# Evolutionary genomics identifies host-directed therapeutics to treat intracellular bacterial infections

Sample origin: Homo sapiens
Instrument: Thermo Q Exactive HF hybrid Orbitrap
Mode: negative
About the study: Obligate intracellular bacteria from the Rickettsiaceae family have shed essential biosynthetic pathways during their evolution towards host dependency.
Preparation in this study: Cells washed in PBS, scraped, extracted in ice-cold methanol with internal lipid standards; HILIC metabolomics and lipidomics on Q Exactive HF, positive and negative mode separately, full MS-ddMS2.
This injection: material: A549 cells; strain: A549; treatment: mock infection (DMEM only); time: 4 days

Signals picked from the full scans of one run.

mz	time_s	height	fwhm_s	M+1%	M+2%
301.7947	69	1.7e6	2	-	-
993.5558	69	1.1e6	4	76	-
670.3346	69	7.2e5	4	-	-
566.3151	69	6.8e5	3	-	-
608.3271	69	1.5e6	3	-	-
553.2709	69	1.3e6	3	-	-
604.3317	69	1.3e6	3	52	-
634.3417	69	7.6e5	4	-	-
543.2410	69	5.1e5	5	-	-
817.5590	70	8.3e5	4	-	-
233.1543	70	6.4e5	5	-	-
298.2468	71	5.1e5	7	-	-
483.3557	71	4.3e5	2	-	-
321.2433	71	2.3e5	2	-	-
597.3052	71	7.0e5	4	-	-
635.3208	72	1.9e5	2	-	-
539.3193	73	2.0e5	3	-	-
602.3473	73	3.1e5	3	35	-
588.3316	73	2.8e5	3	-	-
553.3347	73	2.7e5	3	-	-
623.3209	73	2.6e5	8	-	-
332.2808	74	2.4e5	3	-	-
299.2591	74	4.8e5	5	22	-
509.2886	74	8.2e5	4	31	-
582.2819	74	5.5e5	3	34	-
622.3733	74	2.5e5	2	42	-
568.2664	74	3.9e5	2	26	-
578.3470	74	3.3e5	3	26	-
564.3321	75	2.3e5	3	32	-
221.1543	75	8.7e5	3	13	-
337.2056	75	3.9e5	4	20	-
478.2577	76	1.8e6	3	26	5
476.2785	76	6.6e5	3	26	-
388.2530	77	6.2e5	4	24	-
580.3265	77	8.7e5	3	32	7
566.3107	77	8.2e5	3	29	9
323.2592	78	3.4e5	5	-	-
250.1448	81	5.7e5	4	14	-
225.1857	81	8.4e5	4	17	-
299.2591	81	5.2e5	4	22	-
526.2944	81	2.1e5	2	34	-
634.2773	81	3.5e5	3	37	-
578.3472	81	2.6e5	4	34	-
620.2614	81	2.0e5	2	36	-
564.3316	82	2.3e5	4	-	-
630.3422	83	6.7e5	3	34	10
372.2579	83	1.9e5	4	-	-
616.3265	83	5.0e5	3	38	-
596.2613	85	7.3e5	3	28	-
692.2801	85	2.7e5	3	35	-
586.2323	85	2.2e5	3	-	-
610.2769	85	1.3e6	3	32	9
613.2521	85	2.7e5	3	34	-
1079.5367	85	2.2e5	3	63	-
1057.5547	85	2.3e5	3	69	-
273.1896	85	1.9e5	3	-	-
381.2317	86	3.7e5	3	20	-
606.3422	86	2.7e5	3	38	-
592.3263	86	2.5e5	3	33	-
504.2738	89	1.4e6	4	26	7
502.2945	89	5.2e5	5	24	-
537.3318	89	4.4e5	2	29	-
636.3507	89	2.2e5	3	44	-
480.3099	89	3.5e5	3	28	-
622.3351	89	2.6e5	3	30	-
649.3370	89	2.4e5	3	45	-
516.2736	91	5.0e5	3	32	-
321.2105	92	4.6e5	4	21	-
526.2944	92	6.4e5	3	34	7
554.2895	93	4.8e5	3	38	-
376.3070	94	4.1e5	4	23	-
362.2916	94	1.9e5	4	24	-
590.3470	96	2.6e5	3	56	-
604.3629	97	2.1e5	3	47	-
530.3024	97	2.4e5	3	-	-
504.2737	97	3.8e5	3	-	-
704.3378	97	1.9e5	3	-	-
537.3315	98	1.7e6	3	27	6
480.3097	98	1.6e6	3	26	-
251.2016	98	1.3e6	5	20	-
622.3347	98	6.8e5	3	32	-
636.3504	98	6.2e5	3	33	-
557.3212	98	3.7e5	3	-	-
587.4064	98	2.2e5	3	-	-
236.1050	98	2.1e5	5	-	-
573.3908	99	3.0e5	2	-	-
358.1512	99	1.8e5	5	-	-
299.2015	99	1.2e6	3	21	-
563.3471	99	9.2e5	3	28	-
506.3251	99	6.7e5	3	34	-
662.3661	99	3.2e5	4	46	-
632.3580	99	2.2e5	5	-	-
601.3269	99	6.9e5	3	-	-
525.3032	99	6.1e5	5	19	-
648.3505	99	3.6e5	4	-	-
534.2825	99	3.1e5	4	-	-
667.3084	99	1.8e5	4	-	-
301.7889	100	4.1e5	2	-	-
520.2659	100	1.8e5	3	-	-
478.3293	100	1.8e5	3	-	-
485.3379	101	3.8e5	3	32	-
681.3243	101	3.5e5	3	29	-
664.4209	101	3.3e5	3	54	-
546.2821	102	4.8e5	4	26	-
530.2893	102	1.4e6	5	26	6
560.2978	102	4.3e5	3	44	-
239.2015	103	3.8e5	4	20	-
582.3423	103	9.6e5	3	32	-
568.3265	103	8.3e5	3	36	-
565.3265	103	1.8e5	2	-	-
489.2779	104	1.2e6	5	31	6
528.3101	105	3.9e5	4	25	-
480.2731	106	2.8e5	3	-	-
570.3911	107	1.0e6	3	27	31
655.3942	107	4.6e5	3	23	-
513.3689	107	6.2e5	3	31	-
586.4001	107	4.2e5	3	-	-
669.4102	107	3.6e5	3	41	-
329.2698	107	2.8e5	16	-	-
339.2902	108	4.0e5	5	23	-
301.7929	108	2.6e5	2	-	-
590.3806	108	2.0e5	3	29	-
623.4168	109	2.3e5	3	-	-
506.3254	109	2.3e5	6	-	-
662.3666	109	1.9e5	6	-	-
618.3417	109	3.2e5	4	36	-
632.3580	110	4.2e5	3	27	-
484.3317	110	3.5e5	3	-	-
563.3455	110	3.1e5	6	-	-
580.3061	110	4.6e5	3	34	-
560.2975	110	3.6e5	4	-	-
301.7881	110	3.1e5	4	-	-
344.1354	110	2.1e5	6	-	-
236.1051	111	2.4e5	9	-	-
413.3271	111	1.9e5	5	-	-
309.2047	111	4.5e5	4	-	-
463.3281	111	3.1e5	3	-	-
559.4766	111	2.9e5	2	39	-
473.2826	111	2.7e5	3	-	-
505.3755	111	2.4e5	4	-	-
455.4108	111	2.4e5	4	-	-
546.2816	111	2.3e5	4	-	-
606.3787	111	2.1e5	4	-	-
221.1542	111	2.0e5	7	-	-
309.1734	111	2.0e5	10	-	-
377.1923	111	1.9e5	3	-	-
620.3552	111	1.9e5	4	-	-
467.1940	111	1.8e5	3	-	-
521.3362	112	3.0e5	4	-	-
358.1513	112	2.9e5	4	-	-
391.2080	112	2.8e5	3	-	-
697.3578	112	2.7e5	6	47	-
298.1298	112	1.8e5	4	-	-
464.3144	112	4.2e5	3	-	-
416.3100	112	1.8e5	26	-	-
606.3401	112	1.8e5	2	-	-
612.2926	112	4.5e5	3	38	-
598.2771	112	3.0e5	2	-	-
361.2597	113	1.8e5	4	-	-
395.2657	113	1.8e5	12	-	-
594.3420	114	1.8e6	4	36	6
591.3421	114	2.6e5	3	-	-
534.3202	114	2.2e5	4	-	-
521.2614	115	4.5e5	4	-	-
416.2839	115	3.8e5	3	-	-
690.3601	115	2.0e5	4	-	-
518.2868	115	1.6e6	4	26	-
504.2713	115	7.6e5	4	24	-
523.3519	115	6.3e5	4	29	-
622.3705	115	3.8e5	4	-	-
586.2746	115	3.1e5	4	-	-
494.2424	115	2.3e5	4	-	-
800.0141	115	1.9e5	4	-	-
466.3299	116	8.6e5	3	34	-
784.9950	116	6.8e5	4	31	-
325.2747	116	4.0e5	5	32	-
873.5762	116	3.8e5	3	44	-
301.7954	116	3.3e5	5	-	-
917.6383	116	3.1e5	3	49	-
895.5573	116	2.9e5	3	58	-
365.2362	116	1.9e5	2	-	-
600.2904	116	4.0e5	4	-	-
355.2855	116	3.3e5	7	-	-
801.9851	116	1.3e6	4	22	-
799.0106	116	7.8e5	4	-	-
781.9952	116	3.1e5	3	-	-
543.3416	116	1.9e5	3	-	-
588.2926	117	6.0e5	3	25	-
574.2765	118	2.6e5	3	39	-
659.5088	118	1.9e5	3	-	-
283.2432	118	7.1e5	3	29	-
395.2203	119	3.7e5	3	-	-
412.2107	119	2.0e5	2	-	-
556.3048	119	1.2e6	3	31	-
512.2840	119	1.9e5	3	-	-
409.2355	119	5.3e5	3	36	-
520.3038	119	2.7e5	7	45	-
504.3101	119	1.9e5	7	-	-
411.2753	119	3.3e5	3	-	-
397.2594	119	1.8e5	2	-	-
564.3676	122	3.8e5	4	-	-
550.3519	122	2.9e5	4	-	-
536.3364	123	2.0e5	2	-	-
301.2172	123	3.0e5	2	-	-
335.2205	124	3.6e5	3	30	-
489.2778	124	2.3e5	3	-	-
354.3015	124	2.8e5	3	-	-
373.2596	124	8.2e5	3	-	-
466.2937	124	3.4e5	3	30	-
363.2310	125	6.2e5	3	18	37
370.2599	125	2.4e5	3	-	-
552.3679	126	8.5e5	5	36	7
374.2628	126	1.8e5	3	-	-
566.3834	126	1.1e6	4	40	7
634.3729	127	3.0e5	5	-	-
544.3028	127	3.8e5	7	-	-
530.2869	127	2.1e5	7	-	-
433.3332	127	1.8e5	4	-	-
417.2238	128	1.9e5	4	-	-
585.4931	128	1.7e5	3	-	-
461.2913	129	7.6e5	3	-	-
335.2205	129	3.6e5	4	20	-
437.2465	129	5.3e5	2	33	24
447.2755	129	4.4e5	3	30	-
444.2757	129	1.8e5	2	-	-
464.3156	130	3.7e5	5	36	-
529.2812	130	3.1e5	4	-	-
363.2313	130	5.0e5	4	29	33
373.2596	130	8.1e5	4	20	-
543.2970	130	4.4e5	3	-	-
370.2601	131	2.1e5	4	-	-
534.3208	132	4.2e5	6	32	-
375.2540	132	2.4e5	3	-	-
241.2171	132	6.6e5	7	-	-
453.2236	132	3.7e5	3	-	-
388.2107	132	3.6e5	4	-	-
259.2431	132	2.9e5	3	-	-
607.4742	132	2.6e5	2	53	-
385.2361	133	1.3e6	3	28	-
399.2207	133	3.0e5	3	-	-
629.4555	133	2.3e5	2	-	-
477.1980	133	1.8e5	4	-	-
371.2203	133	6.4e5	3	32	-
635.5083	133	5.4e5	3	46	-
467.2392	133	3.5e5	4	35	-
488.2837	133	2.7e5	3	-	-
461.2222	133	2.0e5	3	-	-
301.7927	133	3.1e5	3	-	-
450.2991	134	4.9e5	4	-	-
532.3047	134	3.9e5	4	34	-
301.2174	134	3.6e5	4	27	-
428.3382	135	1.8e5	6	-	-
413.2466	136	1.6e6	3	26	33
420.2758	136	5.9e5	3	-	-
440.2655	136	2.3e5	3	26	-
523.3239	137	3.2e5	4	31	-
556.3049	137	2.0e5	3	-	-
582.3784	137	2.2e5	3	32	-
568.3627	137	1.9e5	3	30	-
530.3257	138	5.2e5	3	33	-
616.3633	139	2.0e5	3	43	-
349.2419	139	2.9e5	3	23	-
494.3619	141	2.6e5	3	33	-
480.3460	141	2.5e5	3	26	-
413.2910	142	6.4e5	4	29	-
399.2753	142	2.8e5	4	-	-
389.2465	142	2.1e5	3	28	37
361.2362	143	3.1e5	4	-	-
450.2991	143	5.0e5	3	29	-
425.2914	146	2.4e5	4	-	-
301.2173	148	2.6e5	4	-	-
508.3407	150	7.0e5	3	31	-
565.3627	150	6.5e5	3	38	-
664.3821	150	4.8e5	3	28	-
650.3662	150	4.2e5	4	51	-
585.3529	150	3.4e5	3	-	-
558.3332	150	2.2e5	4	-	-
434.2583	151	2.8e5	3	-	-
307.2643	151	2.8e5	26	26	-
411.2518	151	2.2e5	3	-	-
361.2362	151	3.8e5	3	23	-
347.2204	151	1.8e5	3	-	-
301.7892	152	3.2e5	4	-	-
375.2208	152	1.9e5	4	-	-
506.3251	152	2.0e5	4	-	-
549.3010	152	2.0e5	4	-	-
644.3168	153	4.7e5	3	38	-
630.3010	153	3.9e5	3	29	-
562.3132	153	1.7e6	4	27	6
983.6101	153	2.8e5	2	57	-
961.6280	153	2.6e5	3	-	-
548.2973	154	7.5e5	4	-	-
538.2687	154	2.7e5	3	38	-
463.2891	154	1.2e6	3	27	-
565.2876	154	3.4e5	4	-	-
558.3205	154	1.1e6	3	32	-
413.2910	154	1.0e6	3	27	-
399.2752	154	5.1e5	3	23	-
389.2465	154	3.0e5	3	-	-
301.7944	154	2.2e5	2	-	-
586.3536	154	2.0e5	7	-	-
433.3329	155	2.3e5	4	-	-
423.2787	158	4.7e5	3	24	-
418.3000	159	1.9e5	3	35	-
594.3785	159	2.8e5	4	-	-
608.3945	159	3.6e5	4	35	-
327.2905	159	2.9e5	4	31	-
463.3071	161	4.1e5	3	30	-
439.2622	161	2.2e5	2	25	32
545.3539	161	5.3e5	4	35	-
449.2913	161	2.2e5	3	30	-
425.2911	162	6.9e5	3	33	-
527.3429	162	2.4e5	4	29	-
439.3067	162	1.4e6	3	29	-
415.2623	162	5.5e5	3	30	32
317.2485	162	4.7e5	3	23	-
422.2917	162	2.3e5	4	32	-
506.3254	163	3.9e5	4	34	-
387.2521	164	2.2e5	4	32	-
600.3679	167	3.9e5	3	37	-
492.3459	168	2.3e5	3	33	-
549.3679	168	1.8e5	3	-	-
566.3833	168	1.7e6	4	32	-
375.2752	168	1.7e6	3	24	-
552.3677	168	1.4e6	4	32	-
365.2463	168	1.4e6	3	21	-
368.2469	168	3.3e5	3	-	-
372.2754	168	3.0e5	4	26	-
653.5368	168	1.8e5	6	-	-
585.5110	169	6.2e5	2	57	-
381.3372	169	6.1e5	3	-	-
228.0697	169	2.8e5	24	-	-
648.3863	169	1.9e5	2	-	-
495.2253	169	2.0e5	2	-	-
511.4732	170	1.5e6	3	31	-
419.2392	170	1.2e6	4	-	-
587.5084	170	9.9e5	3	-	-
698.2879	170	5.5e5	2	-	-
449.3123	170	5.4e5	5	-	-
534.3205	170	4.0e5	3	-	-
501.2423	170	3.6e5	3	-	-
352.2127	170	3.3e5	1	-	-
681.2969	170	1.1e6	2	29	-
695.3125	170	1.1e6	2	54	-
323.2201	170	8.3e5	4	-	-
578.3463	170	5.0e5	3	-	-
236.1050	170	4.4e5	5	-	-
351.2204	170	3.6e5	2	-	-
301.2382	170	3.4e5	2	-	-
355.1584	170	3.3e5	3	-	-
405.2233	170	6.2e5	3	-	-
491.3598	170	5.7e5	5	-	-
615.4586	170	5.5e5	2	-	-
344.1352	170	4.1e5	3	-	-
221.1540	170	3.9e5	6	-	-
469.2547	171	9.3e5	3	-	-
444.3155	171	8.0e5	3	-	-
301.7946	171	6.8e5	2	-	-
490.2997	171	7.7e5	3	-	-
401.2364	171	6.7e5	3	-	-
358.1514	171	5.3e5	5	-	-
417.3225	171	5.0e5	7	-	-
455.2394	171	4.9e5	3	-	-
633.4873	171	4.9e5	2	-	-
373.2361	172	1.6e6	3	-	-
611.5055	172	1.5e6	2	42	-
442.2813	172	1.0e6	3	-	-
301.7882	172	9.7e5	3	-	-
390.2264	172	5.2e5	4	-	-
280.2362	172	3.2e5	2	-	-
269.2123	172	2.8e5	17	-	-
339.2328	172	8.6e5	3	-	-
309.2799	172	2.6e5	4	-	-
546.3184	173	1.6e6	4	26	-
554.3829	173	1.6e6	3	35	-
628.3216	173	5.6e5	3	-	-
549.2927	173	5.4e5	3	-	-
368.2469	173	4.5e5	2	-	-
614.3057	173	3.5e5	4	-	-
293.2487	174	1.1e6	4	-	-
532.3024	174	7.6e5	4	-	-
463.2893	174	6.2e5	3	-	-
337.2751	174	2.7e5	2	-	-
427.3215	175	1.2e6	3	30	-
612.3680	175	1.9e5	3	-	-
534.3202	176	1.8e5	4	-	-
466.3301	177	1.6e6	3	22	-
451.3066	177	4.4e5	3	-	-
441.2778	177	3.7e5	3	-	-
548.3351	177	2.4e5	3	-	-
472.2400	177	1.8e5	5	-	-
484.3058	177	8.7e5	3	29	-
418.2812	178	2.3e5	3	-	-
611.5263	178	2.2e5	2	-	-
438.2078	179	2.4e5	2	-	-
393.2955	179	2.6e5	2	-	-
369.2407	180	5.8e5	11	-	-
395.2657	180	4.6e5	7	-	-
562.2083	180	2.8e5	2	-	-
299.2591	180	2.4e5	3	-	-
